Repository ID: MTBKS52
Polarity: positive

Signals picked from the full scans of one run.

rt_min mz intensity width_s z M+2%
15.37 508.488 2.5e1 5 - -
15.37 692.703 1.3e1 4 - -
15.38 223.986 3.3e1 4 - -
15.38 638.652 3.0e1 4 - -
15.38 568.566 2.9e1 5 - -
15.38 625.643 1.3e1 2 - -
15.39 554.561 4.5e1 5 - -
15.39 540.543 4.3e1 6 - -
15.39 581.585 3.0e1 5 - -
15.39 125.973 1.4e1 24 - -
15.39 454.418 1.2e1 3 - -
15.40 648.636 4.1e1 13 - -
15.40 606.580 3.9e1 5 - -
15.40 146.982 2.7e1 4 - -
15.40 616.564 2.7e1 5 - -
15.40 611.621 1.9e1 6 - -
15.40 635.601 1.8e1 9 - -
15.40 336.306 1.3e1 6 - -
15.40 136.020 1.1e1 8 - -
15.41 566.555 5.0e1 12 - -
15.41 634.625 3.6e1 8 - -
15.41 674.645 2.6e1 5 - -
15.41 542.565 1.6e1 2 - -
15.41 487.360 1.1e1 5 - -
15.41 172.983 7.1e0 4 - -
15.42 496.475 4.4e1 6 - -
15.42 632.597 3.3e1 10 - -
15.42 623.615 3.2e1 5 - -
15.42 644.603 2.7e1 8 - -
15.42 633.619 2.2e1 7 - -
15.42 569.469 9.1e0 4 - -
15.42 112.972 6.1e0 3 - -
15.42 536.516 4.3e1 7 1 -
15.42 596.601 3.4e1 14 - -
15.42 568.574 3.3e1 8 - -
15.42 565.535 2.9e1 7 - -
15.42 600.535 2.2e1 6 - -
15.42 642.585 2.1e1 3 - -
15.43 578.552 4.7e1 6 1 -
15.43 413.269 2.1e1 4 - -
15.43 523.482 2.0e1 3 - -
15.43 167.987 1.3e1 3 - -
15.44 497.479 1.2e1 3 - -
15.44 673.632 1.0e1 4 - -
15.45 510.489 4.8e1 18 - -
15.45 539.535 2.4e1 3 - -
15.45 518.459 2.0e1 3 - -
15.45 484.484 1.9e1 5 - -
15.45 124.964 1.7e1 7 - -
15.45 492.455 1.6e1 7 - -
15.46 538.519 5.2e1 4 - -
15.46 560.515 3.5e1 11 - -
15.46 601.528 2.3e1 4 - -
15.46 556.565 2.0e1 4 - -
15.46 313.911 1.0e1 3 - -
15.47 594.589 4.2e1 3 - -
15.47 644.606 3.1e1 4 - -
15.47 494.452 2.9e1 6 - -
15.47 338.341 2.9e1 12 - -
15.47 595.592 2.8e1 5 - -
15.47 650.649 2.7e1 4 - -
15.48 562.530 5.2e1 17 - -
15.48 608.601 4.3e1 4 - -
15.48 548.506 4.0e1 5 - -
15.48 574.529 3.4e1 9 - -
15.48 551.527 2.6e1 4 - -
15.48 684.645 2.4e1 5 - -
15.48 728.682 1.3e1 6 - -
15.48 171.145 1.1e1 5 - -
15.48 620.597 4.7e1 4 - -
15.48 674.637 2.5e1 6 - -
15.48 532.474 2.2e1 4 - -
15.48 715.192 1.9e1 5 - -
15.48 466.428 1.8e1 4 - -
15.48 527.537 1.3e1 7 - -
15.48 467.306 1.2e1 4 - -
15.48 716.172 1.1e1 3 - -
15.48 203.968 8.1e0 4 - -
15.49 223.984 4.4e1 5 - -
15.49 634.612 3.6e1 4 - -
15.50 453.780 3.6e1 12 - -
15.50 567.563 3.2e1 4 - -
15.50 652.677 2.8e1 5 - -
15.50 563.521 2.5e1 7 - -
15.50 609.623 2.4e1 8 - -
15.50 651.654 2.3e1 4 - -
15.50 117.960 2.1e1 7 - -
15.50 661.617 2.1e1 6 - -
15.50 570.466 2.0e1 5 - -
15.50 156.992 1.9e1 7 - -
15.50 167.985 1.8e1 5 - -
15.50 682.605 1.2e1 3 - -
15.50 111.637 6.1e0 4 - -
15.51 622.611 4.7e1 5 - -
15.51 560.505 3.2e1 7 - -
15.51 600.527 2.7e1 5 - -
15.51 507.464 1.2e1 4 - -
15.52 588.542 3.3e1 17 - -
15.52 633.603 2.9e1 5 - -
15.52 658.628 2.3e1 4 - -
15.52 647.627 1.5e1 3 - -
15.52 504.441 1.2e1 7 - -
15.52 497.483 1.2e1 3 - -
15.52 706.731 1.1e1 4 - -
15.52 486.496 1.0e1 5 - -
15.53 564.544 5.4e1 12 - -
15.53 186.977 4.3e1 7 - -
15.53 508.480 3.4e1 15 - -
15.53 244.884 1.9e1 6 - -
15.53 538.530 5.4e1 3 - -
15.53 532.486 2.8e1 5 - -
15.53 138.979 2.4e1 9 - -
15.53 561.501 2.1e1 2 - -
15.53 101.964 1.5e1 11 - -
15.53 207.017 1.1e1 5 - -
15.54 636.639 4.3e1 8 - -
15.54 624.624 3.5e1 7 - -
15.54 660.641 3.0e1 6 - -
15.54 498.496 2.8e1 4 - -
15.54 649.617 2.1e1 4 - -
15.54 927.245 1.7e1 4 - -
15.54 487.348 1.0e1 8 - -
15.55 620.604 4.4e1 6 - -
15.55 568.569 4.2e1 7 - -
15.55 602.563 4.1e1 8 - -
15.55 182.185 1.9e1 7 - -
15.55 584.601 1.6e1 4 - -
15.56 524.509 5.2e1 7 - -
15.56 634.611 4.1e1 5 - -
15.56 245.879 3.5e1 5 - -
15.56 496.476 3.3e1 6 - -
15.56 595.592 2.6e1 7 - -
15.56 700.663 2.4e1 3 - -
15.56 178.990 1.4e1 7 - -
15.56 499.483 1.1e1 4 - -
15.56 438.386 9.1e0 6 - -
15.57 566.559 5.5e1 3 - -
15.57 606.579 4.8e1 5 - -
15.57 526.534 3.7e1 5 - -
15.57 591.568 2.6e1 5 - -
15.57 603.543 2.2e1 10 - -
15.58 536.517 4.4e1 5 - -
15.58 650.640 3.5e1 4 - -
15.58 357.259 2.0e1 4 - -
15.58 480.450 1.9e1 6 - -
15.58 521.482 1.6e1 4 - -
15.58 693.703 1.2e1 4 - -
15.58 487.348 1.0e1 8 - -
15.58 182.965 5.6e1 7 - -
15.58 522.490 4.7e1 6 - -
15.58 142.992 3.7e1 10 - -
15.58 457.332 1.9e1 4 - -
15.58 112.084 1.9e1 9 - -
15.58 701.692 9.1e0 4 - -
15.58 604.391 8.1e0 4 - -
15.59 554.563 5.4e1 5 - -
15.59 540.533 4.5e1 7 - -
15.59 512.512 3.7e1 6 - -
15.59 672.630 2.8e1 5 - -
15.59 687.663 2.2e1 5 - -
15.59 514.530 2.0e1 4 - -
15.59 665.677 1.6e1 5 - -
15.59 682.605 1.3e1 5 - -
15.60 592.576 4.7e1 6 - -
15.60 522.503 4.5e1 12 - -
15.60 284.910 3.4e1 6 - -
15.60 182.190 2.2e1 8 - -
15.61 550.525 5.4e1 18 1 -
15.61 498.507 2.7e1 6 - -
15.61 652.668 2.1e1 4 - -
15.62 618.597 3.8e1 5 - -
15.62 563.521 2.7e1 7 - -
15.62 635.626 2.2e1 6 - -
15.62 518.460 2.1e1 8 - -
15.62 657.609 1.5e1 6 - -
15.63 618.587 4.9e1 18 - -
15.63 608.597 4.8e1 7 - -
15.63 601.532 2.3e1 9 - -
15.63 639.162 8.1e0 7 - -
15.63 102.507 7.7e0 6 - -
15.64 588.550 4.2e1 9 - -
15.64 223.991 3.4e1 4 - -
15.64 520.474 3.0e1 12 - -
15.64 506.460 2.7e1 8 - -
15.64 284.914 2.6e1 6 - -
15.64 340.351 2.2e1 6 - -
15.64 494.470 2.0e1 5 - -
15.64 561.498 2.0e1 6 - -
15.64 677.677 1.8e1 10 - -
15.64 928.220 1.3e1 6 - -
15.64 624.624 3.8e1 4 - -
15.64 186.981 3.7e1 18 - -
15.64 666.654 2.7e1 6 - -
15.64 520.484 2.4e1 6 - -
15.64 617.419 2.3e1 3 - -
15.64 523.493 1.9e1 11 - -
15.64 647.619 1.9e1 5 - -
15.64 708.484 8.1e0 3 - -
15.65 510.503 3.6e1 7 - -
15.65 575.533 2.0e1 4 - -
